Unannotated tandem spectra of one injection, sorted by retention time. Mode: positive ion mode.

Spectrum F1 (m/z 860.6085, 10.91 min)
184.0722 100
185.0789 7
250.2537 11
262.2518 88
263.2560 26
264.2639 7
280.2631 15
500.4856 8
518.4966 23
519.5019 9

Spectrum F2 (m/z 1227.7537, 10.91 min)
138.0531 14
168.0638 34
184.0718 5
186.0743 6
204.0851 23
264.2680 9
366.1398 100
367.1447 21
520.5107 17
521.5128 6

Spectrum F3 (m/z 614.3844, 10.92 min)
123.0389 13
126.0517 12
138.0528 81
144.0639 15
168.0647 17
181.0830 11
252.2668 14
264.2689 100
265.2725 23
282.2803 19

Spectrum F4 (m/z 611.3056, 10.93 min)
123.0388 26
126.0521 11
137.0547 12
138.0527 79
144.0631 10
168.0659 11
252.2654 11
264.2691 100
265.2760 16
282.2811 15

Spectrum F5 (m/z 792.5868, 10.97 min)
86.0914 3
124.9973 3
146.9820 3
184.0722 100
185.0751 10
186.0735 2
265.2537 3
341.3076 3
605.5506 22
606.5556 9

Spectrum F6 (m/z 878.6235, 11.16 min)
137.0566 8
184.0718 100
252.2644 12
264.2683 54
265.2722 9
305.9802 8
506.5023 7
518.4931 16
519.4952 9
536.5087 12

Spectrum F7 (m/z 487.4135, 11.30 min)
123.0377 8
137.0571 3
179.1027 3
181.0870 3
195.1001 3
197.0840 3
209.0761 4
237.1139 4
485.3977 12
487.4125 100

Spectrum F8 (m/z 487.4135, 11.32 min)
121.0582 4
123.0392 6
123.0763 4
139.0685 4
163.0700 3
181.0831 4
197.0776 4
255.1229 5
485.3930 10
487.4134 100

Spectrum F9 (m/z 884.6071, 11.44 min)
123.0392 3
125.0225 2
137.0557 2
139.0735 2
184.0720 17
185.0762 2
197.0775 2
237.1078 2
255.1150 2
884.6060 100

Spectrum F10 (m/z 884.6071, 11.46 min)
123.0382 4
184.0727 17
193.0814 2
209.0811 2
221.1095 2
223.0929 2
251.1251 2
353.1466 2
722.5485 2
884.6087 100

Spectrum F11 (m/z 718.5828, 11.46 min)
184.0730 100
256.2642 15
264.2703 32
282.2794 44
300.2900 41
318.2995 25
538.5212 86
539.5219 24
556.5270 20
557.5331 17

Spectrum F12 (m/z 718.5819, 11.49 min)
123.0384 20
137.0562 10
184.0732 100
264.2656 12
282.2806 16
300.2905 20
361.2756 15
538.5208 27
539.5264 16
556.5334 10

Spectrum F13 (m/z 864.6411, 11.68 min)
123.0394 15
184.0719 34
256.2632 16
266.2847 13
284.2970 33
285.2983 13
522.5282 100
523.5267 51
540.5367 40
541.5373 15

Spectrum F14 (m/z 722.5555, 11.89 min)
107.0808 5
123.0381 6
164.0072 7
181.0798 5
184.0724 100
185.0737 5
279.2704 6
337.2750 6
361.2750 12
722.5540 55

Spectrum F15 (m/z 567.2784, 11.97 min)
123.0381 23
137.0548 13
209.0764 13
282.2794 76
283.2838 16
299.3031 14
310.3107 100
311.3141 15
323.1439 12
327.3398 18

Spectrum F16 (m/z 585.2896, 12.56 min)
123.0388 100
137.0538 47
181.0824 30
193.0823 24
195.0978 28
197.0771 23
209.0776 33
237.1089 27
267.1210 22
329.1613 28

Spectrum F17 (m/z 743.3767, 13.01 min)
123.0374 39
137.0539 21
184.0719 100
193.0823 11
195.0997 20
197.0783 12
251.1244 10
255.1221 16
325.1608 11
385.1837 11

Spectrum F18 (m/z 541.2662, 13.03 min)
123.0378 58
137.0533 19
179.1022 18
181.0841 17
193.0844 18
237.1060 13
264.2683 100
265.2732 16
279.1216 19
295.1536 25

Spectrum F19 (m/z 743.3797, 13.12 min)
123.0390 27
137.0553 18
181.0820 14
184.0721 100
237.1121 14
251.1254 12
253.1075 9
255.1228 9
341.1546 9
741.6054 11

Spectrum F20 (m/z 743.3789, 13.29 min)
123.0378 33
137.0549 25
181.0810 13
184.0709 100
195.0967 19
197.0771 17
209.0761 14
385.1865 15
399.2010 15
741.6114 18

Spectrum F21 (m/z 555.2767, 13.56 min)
123.0383 100
137.0558 45
179.0678 33
181.0828 74
193.0784 29
223.0928 28
237.1115 28
255.1187 28
295.1514 34
313.1652 32

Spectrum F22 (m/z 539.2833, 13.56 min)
123.0389 13
137.0544 6
181.0808 6
223.0925 5
237.1081 7
281.2976 7
282.2786 100
283.2819 23
293.1358 5
299.3058 10

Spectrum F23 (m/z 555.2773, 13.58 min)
121.0586 31
123.0376 100
137.0539 40
181.0822 62
195.0998 25
197.0779 22
209.0790 28
223.0927 23
237.1110 36
295.1560 21

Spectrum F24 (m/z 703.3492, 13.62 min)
123.0370 32
137.0537 17
181.0819 17
184.0717 100
185.0729 10
197.0758 10
209.0781 14
223.0916 13
237.1100 12
255.1233 14

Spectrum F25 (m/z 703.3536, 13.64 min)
123.0392 20
181.0800 15
184.0719 100
195.0978 9
197.0756 9
209.0779 9
237.1094 8
255.1188 14
267.1207 10
339.2898 8

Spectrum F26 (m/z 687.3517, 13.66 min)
123.0389 34
137.0539 26
181.0834 20
195.0977 18
197.0751 15
209.0754 19
237.1120 16
255.1208 17
329.1550 23
685.4358 100

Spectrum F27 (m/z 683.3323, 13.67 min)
123.0382 100
181.0829 52
197.0757 46
209.0785 60
221.1113 52
251.1254 52
253.1025 52
255.1179 51
293.1359 46
369.1874 54

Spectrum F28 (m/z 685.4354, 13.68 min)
123.0375 10
137.0543 3
181.0829 4
209.0750 3
237.1080 3
255.1202 3
327.1403 3
329.1553 5
683.5950 5
685.4365 100

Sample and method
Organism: Homo sapiens
MS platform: maXis
Sample: extract: ethyl acetate and methanol; material: sputum; method: Bruker maXis Impact II, C18 reversed-phase LC-MS/MS; clinical group: cystic fibrosis
Project: Longitudinal CF Sputum Samples
